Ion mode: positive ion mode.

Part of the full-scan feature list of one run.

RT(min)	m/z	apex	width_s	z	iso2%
17.03	626.526	1.4e2	10	-	-
17.03	584.472	1.3e2	8	-	-
17.03	533.452	1.2e2	17	-	-
17.03	595.565	1.2e2	8	-	-
17.03	647.584	1.1e2	2	-	-
17.03	638.613	1.1e2	4	-	-
17.03	568.448	1.1e2	6	-	-
17.03	712.596	1.1e2	7	-	-
17.03	515.394	1.0e2	10	-	-
17.03	559.464	1.0e2	5	-	-
17.03	672.597	9.9e1	4	-	-
17.03	669.533	9.2e1	4	-	-
17.03	407.318	8.6e1	17	-	-
17.03	425.359	8.5e1	16	-	-
17.03	744.537	7.6e1	9	-	-
17.03	102.089	7.4e1	26	-	-
17.03	409.334	4.7e1	4	-	-
17.03	431.309	4.4e1	5	-	-
17.04	512.491	1.3e2	76	-	-
17.04	507.430	1.3e2	16	-	-
17.04	557.428	1.3e2	11	-	-
17.04	598.490	1.2e2	2	-	-
17.04	516.414	9.9e1	7	-	-
17.04	671.537	9.6e1	6	-	-
17.04	597.474	7.9e1	16	-	-
17.04	611.593	7.8e1	7	-	-
17.04	740.613	7.4e1	3	-	-
17.04	407.320	7.0e1	19	-	-
17.04	716.516	6.3e1	6	-	-
17.04	433.332	5.5e1	13	-	-
17.04	758.548	5.4e1	7	-	-
17.04	732.682	5.2e1	4	-	-
17.04	182.185	3.4e1	9	-	-
17.05	496.459	1.4e2	6	-	-
17.05	635.569	1.3e2	4	-	-
17.05	507.439	1.2e2	7	-	-
17.05	476.391	1.1e2	15	-	-
17.05	461.357	1.1e2	32	-	-
17.05	468.427	1.0e2	3	-	-
17.05	540.420	1.0e2	29	-	-
17.05	495.438	1.0e2	30	-	-
17.05	712.574	9.4e1	5	-	-
17.05	498.480	9.0e1	19	-	-
17.05	690.647	8.6e1	3	-	-
17.05	509.340	8.2e1	5	-	-
17.05	422.349	7.8e1	24	-	-
17.05	405.307	7.8e1	8	-	-
17.05	761.184	7.4e1	10	-	-
17.05	702.647	7.0e1	6	-	-
17.05	738.612	5.9e1	4	-	-
17.05	772.202	5.4e1	3	-	-
17.06	441.336	1.2e2	4	-	-
17.06	599.481	1.1e2	12	-	-
17.06	611.492	8.2e1	5	-	-
17.06	688.493	7.2e1	5	-	-
17.06	446.318	6.3e1	4	-	-
17.06	514.507	4.7e1	4	-	-
17.06	653.642	4.6e1	8	-	-
17.06	558.463	1.3e2	14	-	-
17.06	492.426	1.3e2	11	-	-
17.06	657.531	1.2e2	13	-	-
17.06	437.361	1.0e2	33	-	-
17.06	713.586	8.2e1	11	-	-
17.06	367.299	6.7e1	6	-	-
17.06	413.266	5.0e1	4	-	-
17.06	538.142	5.0e1	3	-	-
17.06	426.377	4.9e1	4	-	-
17.07	619.555	1.4e2	13	-	-
17.07	698.567	1.3e2	7	-	-
17.07	519.439	1.3e2	7	-	-
17.07	544.452	1.2e2	18	-	-
17.07	617.538	1.1e2	9	-	-
17.07	436.366	8.3e1	21	-	-
17.07	686.517	7.6e1	3	-	-
17.07	471.353	7.4e1	8	-	-
17.08	642.544	1.4e2	7	-	-
17.08	452.387	1.4e2	17	-	-
17.08	465.392	1.1e2	15	-	-
17.08	488.383	9.1e1	3	-	-
17.08	672.493	8.4e1	8	-	-
17.08	726.611	8.1e1	5	-	-
17.08	687.615	6.4e1	5	-	-
17.08	625.605	6.2e1	3	-	-
17.08	725.592	6.0e1	5	-	-
17.08	146.980	5.7e1	4	-	-
17.08	511.380	5.4e1	3	-	-
17.08	182.188	3.9e1	4	-	-
17.08	842.631	3.5e1	3	-	-
17.09	379.290	1.1e2	32	-	-
17.09	625.487	7.8e1	4	-	-
17.09	610.486	6.6e1	3	-	-
17.09	434.353	5.9e1	13	-	-
17.09	556.556	5.5e1	10	-	-
17.10	543.427	1.2e2	11	-	-
17.10	335.267	1.2e2	66	-	-
17.10	513.392	1.1e2	21	-	-
17.10	447.344	1.1e2	13	-	-
17.10	583.567	9.5e1	7	-	-
17.10	502.398	8.5e1	14	-	-
17.10	371.264	6.8e1	4	-	-
17.10	368.295	5.9e1	6	-	-
17.10	291.240	5.2e1	4	-	-
17.11	517.414	1.2e2	8	-	-
17.11	575.495	1.1e2	9	-	-
17.11	423.336	9.0e1	14	-	-
17.11	381.305	8.4e1	14	-	-
17.11	663.612	7.6e1	4	-	-
17.11	744.550	7.5e1	15	-	-
17.11	457.336	6.8e1	6	-	-
17.11	790.566	6.8e1	4	-	-
17.11	570.572	5.4e1	8	-	-
17.11	674.478	5.1e1	3	-	-
17.11	730.677	4.8e1	5	-	-
17.12	464.394	1.3e2	10	-	-
17.12	466.413	1.2e2	6	-	-
17.12	380.312	9.7e1	17	-	-
17.12	746.522	9.3e1	9	-	-
17.12	740.603	8.8e1	5	-	-
17.12	575.390	6.8e1	5	-	-
17.12	470.451	5.5e1	2	-	-
17.12	428.392	4.5e1	4	-	-
17.12	215.116	4.4e1	5	-	-
17.12	182.186	4.0e1	8	-	-
17.12	487.361	1.3e2	18	-	-
17.12	478.413	1.2e2	21	-	-
17.12	479.406	1.2e2	16	-	-
17.12	449.362	1.0e2	17	-	-
17.12	448.368	7.6e1	8	-	-
17.12	352.292	6.2e1	16	-	-
17.12	716.528	6.1e1	3	-	-
17.12	541.525	6.1e1	11	-	-
17.12	398.342	4.5e1	6	-	-
17.12	103.957	3.6e1	5	-	-
17.13	559.456	1.1e2	7	-	-
17.13	671.557	9.3e1	11	-	-
17.13	497.454	8.2e1	17	-	-
17.13	411.346	6.5e1	4	-	-
17.13	789.570	6.1e1	8	-	-
17.13	729.564	5.6e1	5	-	-
17.13	444.331	5.4e1	5	-	-
17.13	513.495	5.2e1	14	-	-
17.13	457.321	5.1e1	6	-	-
17.14	459.327	1.3e2	24	-	-
17.14	597.474	9.1e1	13	-	-
17.14	394.321	8.7e1	9	-	-
17.14	313.225	7.3e1	13	-	-
17.14	705.651	5.3e1	6	-	-
17.14	780.611	4.9e1	4	-	-
17.14	322.282	4.9e1	4	-	-
17.14	611.173	4.9e1	4	-	-
17.15	466.403	1.4e2	14	-	-
17.15	519.428	1.3e2	7	-	-
17.15	523.472	1.3e2	9	-	-
17.15	393.301	1.2e2	21	-	-
17.15	603.527	1.1e2	3	-	-
17.15	688.619	1.1e2	8	-	-
17.15	641.523	9.1e1	5	-	-
17.15	405.299	9.0e1	11	-	-
17.15	696.593	8.9e1	7	-	-
17.15	417.296	8.7e1	15	-	-
17.15	583.455	8.2e1	4	-	-
17.15	470.437	7.2e1	4	-	-
17.15	397.324	6.9e1	11	-	-
17.15	595.463	6.7e1	5	-	-
17.15	554.420	6.5e1	7	-	-
17.15	369.307	6.1e1	3	-	-
17.15	547.352	4.4e1	5	-	-
17.15	363.283	3.8e1	5	-	-
17.15	772.202	3.4e1	4	-	-
17.16	530.435	1.2e2	3	-	-
17.16	658.580	1.2e2	4	-	-
17.16	629.515	1.1e2	11	-	-
17.16	569.444	1.0e2	6	-	-
17.16	459.335	1.0e2	10	-	-
17.16	415.284	9.9e1	9	-	-
17.16	541.421	9.1e1	16	-	-
17.16	499.381	9.0e1	7	-	-
17.16	644.458	7.7e1	9	-	-
17.16	619.411	7.0e1	7	-	-
17.16	742.570	6.3e1	5	-	-
17.16	645.465	6.1e1	5	-	-
17.16	416.289	5.0e1	14	-	-
17.17	698.579	1.3e2	12	-	-
17.17	515.402	1.0e2	14	-	-
17.17	672.607	1.0e2	7	-	-
17.17	394.326	9.0e1	28	-	-
17.17	448.363	6.9e1	4	-	-
17.17	660.472	6.7e1	4	-	-
17.17	533.338	6.0e1	7	-	-
17.17	639.629	4.8e1	5	-	-
17.17	322.279	4.5e1	4	-	-
17.17	493.414	1.4e2	10	-	-
17.17	487.357	1.2e2	7	-	-
17.17	479.401	1.1e2	5	-	-
17.17	527.402	1.1e2	12	-	-
17.17	666.555	7.3e1	7	-	-
17.17	702.647	7.3e1	7	-	-
17.17	354.277	6.9e1	13	-	-
17.17	717.523	6.4e1	6	-	-
17.17	514.502	5.8e1	5	-	-
